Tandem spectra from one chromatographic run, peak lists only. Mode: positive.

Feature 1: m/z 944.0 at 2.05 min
108.0; 74
223.1; 66
474.3; 59
711.7; 55
833.7; 66
943.9; 80
944.0; 1000

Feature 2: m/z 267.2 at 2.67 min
55.0; 69
95.1; 67
98.1; 58
119.0; 68
133.1; 119
159.1; 67
161.1; 58
164.1; 67
178.0; 69
180.1; 64
187.9; 68
190.1; 85
191.1; 71
206.1; 58
221.9; 83
232.1; 83
260.4; 65
267.2; 1000

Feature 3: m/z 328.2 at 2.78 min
108.0; 68
145.1; 75
157.1; 68
168.3; 66
178.0; 64
178.1; 63
184.1; 75
187.1; 63
227.1; 102
240.1; 61
253.1; 155
268.1; 121
285.3; 61
292.1; 97
310.1; 438
311.1; 63
326.1; 65
328.2; 1000

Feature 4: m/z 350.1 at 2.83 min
151.0; 53
169.5; 58
233.9; 59
250.2; 52
254.0; 52
255.1; 63
298.6; 65
323.9; 72
329.1; 76
350.0; 56
350.1; 1000

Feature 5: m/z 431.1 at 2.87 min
154.0; 86
197.1; 72
211.1; 70
225.1; 77
253.1; 185
255.1; 130
276.0; 119
284.1; 66
296.1; 66
305.0; 110
307.1; 68
335.1; 77
375.5; 62
396.1; 299
414.1; 1000
415.1; 430
416.1; 116
431.1; 674

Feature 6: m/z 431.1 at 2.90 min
137.5; 110
154.0; 265
199.1; 151
227.1; 129
253.0; 171
255.1; 184
305.1; 112
308.1; 122
333.0; 114
335.0; 98
378.1; 147
396.1; 604
397.1; 208
414.0; 98
414.1; 1000
415.1; 160
416.1; 96
431.1; 818

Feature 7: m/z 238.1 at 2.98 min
117.1; 120
133.5; 154
138.0; 157
157.0; 170
167.1; 176
172.1; 117
175.1; 133
183.0; 117
187.6; 146
188.0; 231
190.6; 141
202.6; 128
203.1; 122
209.6; 128
211.6; 128
216.6; 154
219.1; 199
238.1; 1000

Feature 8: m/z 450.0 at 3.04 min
179.0; 269
180.0; 133
219.0; 163
222.0; 207
223.0; 121
266.0; 581
267.0; 142
269.0; 515
313.0; 488
317.0; 193
318.0; 133
327.0; 197
345.0; 1000
346.0; 184
361.0; 727
362.0; 146
389.0; 829
450.0; 358

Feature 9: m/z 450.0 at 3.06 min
179.0; 167
206.0; 115
221.0; 117
222.0; 119
239.0; 117
266.0; 358
267.0; 97
269.0; 124
313.0; 104
317.0; 104
345.0; 422
346.0; 100
361.0; 321
389.0; 517
390.0; 119
391.0; 242
406.1; 109
450.0; 1000

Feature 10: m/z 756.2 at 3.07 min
116.1; 88
118.4; 135
162.1; 194
162.1; 104
164.1; 129
179.1; 220
185.0; 86
190.1; 92
207.1; 326
294.2; 147
311.2; 782
312.2; 112
329.2; 1000
330.2; 392
330.2; 84
332.5; 92
474.0; 84
722.2; 80

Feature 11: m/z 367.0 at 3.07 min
97.0; 148
138.1; 106
154.0; 88
155.0; 85
169.0; 465
171.1; 199
183.0; 150
197.0; 343
198.0; 89
212.0; 192
215.0; 1000
216.0; 120
292.0; 83
295.1; 81
305.1; 86
321.0; 92
339.0; 128
341.0; 107

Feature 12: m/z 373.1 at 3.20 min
161.0; 40
220.1; 48
235.1; 57
236.1; 59
249.1; 69
250.1; 40
263.1; 40
264.1; 64
281.0; 56
295.1; 47
296.1; 292
297.1; 57
298.0; 60
310.1; 44
312.1; 84
313.1; 53
355.1; 45
373.1; 1000

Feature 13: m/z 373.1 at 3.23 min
233.1; 36
236.1; 118
249.1; 71
250.1; 96
263.1; 49
264.1; 88
286.1; 40
295.1; 41
296.1; 128
297.0; 76
297.1; 39
298.0; 103
310.1; 52
313.1; 76
327.1; 51
355.1; 45
356.1; 65
373.1; 1000

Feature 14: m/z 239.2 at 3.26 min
90.8; 73
108.9; 60
116.9; 55
121.0; 92
127.1; 51
139.0; 107
152.1; 51
163.0; 55
167.1; 64
177.0; 73
195.1; 62
197.2; 279
198.9; 63
207.0; 55
216.5; 86
217.0; 60
223.1; 53
239.2; 1000

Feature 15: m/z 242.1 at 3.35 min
106.1; 196
107.1; 93
119.1; 55
139.0; 61
144.1; 58
154.1; 61
156.1; 55
162.1; 99
179.1; 216
180.1; 71
181.1; 61
208.3; 48
224.1; 371
225.1; 48
226.1; 153
226.2; 168
232.1; 55
242.1; 1000

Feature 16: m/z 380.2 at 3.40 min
111.0; 45
124.1; 40
245.1; 42
278.9; 39
309.1; 112
310.2; 76
321.3; 39
331.2; 39
336.9; 49
380.2; 1000

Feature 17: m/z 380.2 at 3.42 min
91.7; 109
124.1; 66
133.0; 55
211.0; 84
294.9; 64
309.1; 178
310.1; 50
336.9; 67
340.5; 89
354.8; 62
363.1; 56
370.0; 56
378.1; 55
380.2; 1000

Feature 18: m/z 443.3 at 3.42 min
64.6; 60
97.0; 46
145.6; 49
190.1; 81
193.1; 57
208.6; 53
210.1; 177
238.1; 83
266.2; 1000
267.2; 193
268.2; 46
325.1; 52
348.1; 54
367.1; 69
381.2; 60
436.5; 63
441.3; 72
443.3; 744

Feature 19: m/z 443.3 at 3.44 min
45.7; 63
104.9; 75
176.0; 67
208.1; 60
210.1; 99
238.1; 77
258.7; 52
261.4; 53
266.2; 1000
267.2; 178
304.8; 56
308.9; 53
310.4; 52
356.9; 52
374.6; 51
376.1; 56
441.3; 65
443.3; 640

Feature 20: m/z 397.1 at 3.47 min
185.1; 84
204.8; 73
233.1; 361
234.1; 124
248.1; 86
249.1; 103
295.1; 134
296.1; 127
340.1; 79
357.1; 1000
358.0; 82
358.0; 74
358.1; 308
364.1; 74
379.1; 242
381.1; 87
385.1; 126
387.0; 76

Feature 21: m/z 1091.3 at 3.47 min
187.6; 34
190.0; 34
336.1; 46
341.7; 46
377.4; 36
379.1; 1000
380.1; 313
390.2; 36
397.1; 307
398.1; 90
702.2; 34
732.2; 66
735.2; 394
736.2; 188
737.2; 127
738.2; 53
740.2; 44
796.1; 39

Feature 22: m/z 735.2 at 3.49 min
146.1; 97
164.9; 74
226.0; 74
243.2; 83
254.9; 72
267.2; 109
335.1; 72
340.1; 116
357.1; 95
358.1; 89
379.1; 1000
380.1; 335
381.1; 101
397.1; 246
398.1; 145
399.1; 91
401.1; 85
634.0; 78

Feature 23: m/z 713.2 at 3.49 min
107.0; 81
146.1; 81
233.1; 74
248.1; 69
340.1; 225
340.1; 74
341.1; 107
342.1; 84
356.9; 66
357.1; 1000
358.1; 292
359.1; 169
403.1; 69
572.8; 69
588.8; 98
610.3; 81
624.5; 76
648.6; 88

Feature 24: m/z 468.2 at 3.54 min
343.1; 215
344.1; 44
369.1; 1000
370.1; 182
371.1; 39
468.2; 819

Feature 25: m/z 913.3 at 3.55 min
343.1; 233
344.1; 53
369.1; 650
370.1; 103
468.2; 1000
469.2; 240
470.2; 83

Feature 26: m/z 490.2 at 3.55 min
225.1; 68
266.1; 59
289.0; 68
292.1; 78
340.1; 72
345.1; 57
365.1; 124
401.0; 70
440.5; 57
448.6; 67
470.6; 93
471.6; 57
488.1; 39
490.2; 1000
490.3; 46

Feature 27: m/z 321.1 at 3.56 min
84.8; 75
134.7; 73
150.1; 115
167.0; 241
168.0; 81
170.0; 75
184.0; 96
188.8; 78
198.0; 82
209.1; 72
245.4; 72
256.1; 126
261.4; 75
286.1; 158
287.1; 106
304.1; 318
306.1; 79
321.1; 1000

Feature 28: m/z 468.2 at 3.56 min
343.1; 234
344.1; 44
369.1; 1000
370.1; 171
371.1; 67
468.2; 709

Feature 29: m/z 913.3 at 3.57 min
343.1; 222
344.1; 52
369.1; 509
370.1; 141
468.2; 1000
469.2; 286
470.2; 88

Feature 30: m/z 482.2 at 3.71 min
210.1; 235
211.1; 104
212.1; 31
238.1; 52
266.2; 1000
267.2; 436
268.2; 123
479.2; 446
480.2; 410

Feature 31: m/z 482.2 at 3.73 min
210.1; 209
211.1; 30
238.1; 44
265.2; 42
266.2; 1000
267.2; 545
268.2; 114
463.4; 40
479.2; 381
480.2; 280

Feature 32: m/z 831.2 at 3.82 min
301.1; 149
302.1; 42
427.1; 1000
428.1; 231
429.1; 65

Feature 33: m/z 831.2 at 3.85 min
149.0; 47
264.0; 39
268.0; 35
274.1; 62
301.1; 234
302.1; 103
306.9; 50
323.1; 48
405.1; 47
407.1; 36
426.6; 45
427.1; 1000
428.1; 288
428.3; 35
428.8; 47
429.1; 74
430.1; 44
623.5; 56

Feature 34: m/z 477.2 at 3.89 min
47.6; 37
62.3; 38
130.7; 36
158.1; 35
161.0; 36
210.1; 93
211.1; 34
236.3; 39
238.1; 53
266.1; 43
266.2; 1000
266.2; 40
267.2; 132
268.2; 42
309.2; 39
396.1; 40
475.3; 40
477.2; 694

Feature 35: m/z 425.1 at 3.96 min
220.0; 49
227.1; 78
301.1; 97
302.2; 67
321.0; 56
324.2; 59
357.2; 49
365.8; 73
423.3; 56
425.1; 1000

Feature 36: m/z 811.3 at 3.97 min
233.1; 58
258.9; 60
300.3; 58
353.0; 61
425.1; 1000
426.1; 60
426.1; 297
427.1; 162
428.1; 84
428.6; 60
513.1; 60
593.1; 64
659.9; 55
674.3; 70
699.4; 52
724.3; 76
730.9; 64
737.7; 57

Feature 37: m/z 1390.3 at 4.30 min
125.9; 77
367.2; 67
467.0; 73
469.3; 1000
470.3; 340
471.3; 87
471.3; 77
738.1; 91
940.3; 71
944.0; 314
945.0; 51
1056.8; 77
1294.2; 73

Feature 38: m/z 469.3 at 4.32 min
211.1; 21
345.2; 24
366.2; 26
367.2; 107
368.2; 57
369.2; 50
385.5; 30
393.0; 27
408.2; 24
444.2; 27
463.4; 23
467.1; 28
467.2; 24
469.1; 23
469.3; 1000
469.5; 21

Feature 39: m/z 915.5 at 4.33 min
346.2; 37
364.2; 32
367.2; 189
368.2; 56
451.2; 38
469.3; 1000
470.3; 296
471.3; 65
472.3; 41
537.3; 30
688.3; 30
689.9; 47
701.2; 33

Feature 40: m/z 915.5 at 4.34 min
367.2; 214
469.3; 1000
470.3; 314
471.3; 65
689.4; 41

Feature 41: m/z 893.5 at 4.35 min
121.1; 60
173.1; 39
175.1; 37
197.1; 40
253.2; 63
267.2; 50
268.2; 43
269.2; 40
279.2; 40
291.2; 69
297.2; 98
309.2; 86
327.2; 111
345.2; 302
346.2; 75
447.3; 1000
448.3; 316
449.3; 64

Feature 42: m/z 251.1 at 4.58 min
74.8; 48
84.6; 59
109.1; 73
141.0; 49
141.1; 106
142.1; 46
143.0; 63
154.1; 50
155.1; 50
155.9; 46
169.1; 46
189.2; 61
190.9; 50
209.2; 51
229.0; 57
240.1; 50
249.1; 55
251.1; 1000

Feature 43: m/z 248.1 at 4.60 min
53.6; 82
64.7; 99
123.6; 82
128.1; 92
135.0; 183
170.9; 94
171.1; 1000
172.1; 148
203.8; 96
207.5; 87
229.1; 589
230.1; 190
246.0; 92
248.1; 676

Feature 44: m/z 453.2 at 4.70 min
248.2; 44
299.0; 44
311.5; 47
318.2; 60
339.0; 51
339.2; 55
343.9; 34
359.2; 53
402.6; 49
411.9; 45
413.3; 50
453.2; 1000
453.3; 47

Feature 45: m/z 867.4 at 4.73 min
453.2; 1000
454.2; 280
455.2; 141
456.2; 33

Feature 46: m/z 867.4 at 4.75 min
134.0; 35
354.1; 44
421.9; 36
437.2; 54
453.2; 1000
454.2; 311
455.2; 215
455.3; 42
456.2; 63
456.9; 34
458.2; 37
461.8; 39
668.9; 33
690.8; 36
733.3; 38
739.6; 33
800.0; 41
867.4; 45

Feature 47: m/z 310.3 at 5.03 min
170.1; 269
171.1; 100
174.1; 43
192.1; 585
193.1; 88
194.1; 73
243.1; 187
244.1; 67
246.1; 34
308.1; 1000

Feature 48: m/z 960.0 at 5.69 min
134.0; 91
188.4; 105
227.0; 55
236.9; 75
704.1; 73
704.7; 85
767.9; 73
778.9; 85
791.7; 79
825.4; 79
849.8; 83
852.3; 81
858.2; 101
860.2; 73
871.3; 81
912.3; 83
960.0; 1000
960.2; 87

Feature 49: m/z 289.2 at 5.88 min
108.0; 52
111.9; 62
134.1; 71
155.0; 59
165.7; 54
177.0; 64
219.9; 64
225.9; 68
233.1; 291
234.1; 88
249.4; 51
251.1; 61
259.9; 64
263.5; 77
289.2; 1000
289.2; 59

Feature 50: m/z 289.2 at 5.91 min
62.1; 76
140.1; 72
167.1; 65
177.0; 267
178.0; 61
196.5; 66
199.3; 59
206.1; 72
222.9; 56
223.5; 63
227.0; 69
233.1; 517
233.7; 68
234.1; 88
251.1; 68
269.1; 56
287.3; 55
289.2; 1000

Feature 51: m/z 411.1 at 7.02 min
140.1; 27
262.9; 39
276.8; 28
287.9; 38
288.9; 29
300.0; 31
301.2; 32
323.9; 34
330.4; 43
335.5; 35
341.8; 28
347.3; 27
371.2; 29
372.1; 27
406.5; 32
411.1; 1000

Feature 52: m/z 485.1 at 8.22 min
235.1; 38
279.5; 54
325.3; 40
341.5; 37
366.7; 37
394.3; 37
395.9; 39
421.8; 40
431.1; 40
446.3; 42
457.8; 37
482.8; 46
483.3; 43
483.4; 36
485.1; 1000
485.2; 65
485.4; 43
485.4; 37

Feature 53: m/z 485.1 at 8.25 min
159.0; 25
170.2; 26
216.0; 18
226.1; 21
229.5; 18
238.9; 19
252.0; 18
285.1; 31
356.9; 25
408.8; 21
439.2; 18
459.9; 18
470.3; 18
479.3; 22
482.3; 23
482.3; 16
485.1; 1000
485.2; 26

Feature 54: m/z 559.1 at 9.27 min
135.0; 59
301.2; 66
420.9; 51
539.4; 54
559.1; 1000
559.4; 110
559.5; 105

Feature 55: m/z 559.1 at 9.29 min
133.1; 18
268.9; 21
283.0; 18
345.7; 24
421.1; 21
424.9; 18
448.6; 24
464.5; 21
495.9; 21
519.5; 25
524.4; 18
548.3; 21
554.1; 19
555.3; 30
559.1; 1000
559.2; 20
559.4; 51
559.5; 20

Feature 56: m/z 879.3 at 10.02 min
159.0; 147
172.1; 209
173.1; 57
200.6; 61
227.0; 243
362.9; 111
430.9; 94
471.1; 1000
471.2; 72
472.1; 454
473.1; 966
474.1; 207
475.1; 112
498.9; 59
736.8; 57
740.8; 57
830.8; 57
855.8; 73

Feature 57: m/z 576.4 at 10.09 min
59.2; 81
159.0; 87
227.0; 140
263.1; 79
321.1; 89
324.9; 93
351.7; 77
441.9; 105
442.9; 111
447.9; 95
540.8; 111
565.4; 83
565.9; 81
573.4; 152
574.4; 95
574.9; 95
576.2; 107
576.4; 1000

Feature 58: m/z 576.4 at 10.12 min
159.0; 70
227.0; 86
280.3; 75
287.1; 80
292.0; 80
364.9; 62
424.9; 61
442.9; 172
447.9; 67
540.9; 89
554.3; 69
565.4; 62
565.9; 73
573.4; 111
573.9; 61
574.9; 66
576.1; 89
576.4; 1000

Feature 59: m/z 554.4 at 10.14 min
159.0; 71
162.9; 96
226.9; 53
352.9; 66
430.9; 83
472.9; 73
485.4; 71
518.8; 62
519.3; 94
530.9; 69
544.4; 67
544.8; 96
551.8; 89
554.3; 90
554.4; 1000

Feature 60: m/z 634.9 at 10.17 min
159.0; 183
227.0; 356
228.0; 64
362.9; 133
363.9; 61
423.3; 82
424.3; 83
430.9; 203
431.9; 111
466.5; 80
498.9; 130
499.9; 61
566.9; 67
598.9; 80
632.4; 62
633.2; 1000
634.9; 69
635.1; 513

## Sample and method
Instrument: maXis
Preparation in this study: Compounds in DMSO at 10 mM, pooled from plate wells, analysed by LC-MS/MS on a maXis qTOF.
Extract: DMSO
Source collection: NIH clinical collection plate
Run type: standard
Material: pooled drug library compounds in DMSO
Project: FDA(Selleckchemicals) NIHcollectionIandII
Accession: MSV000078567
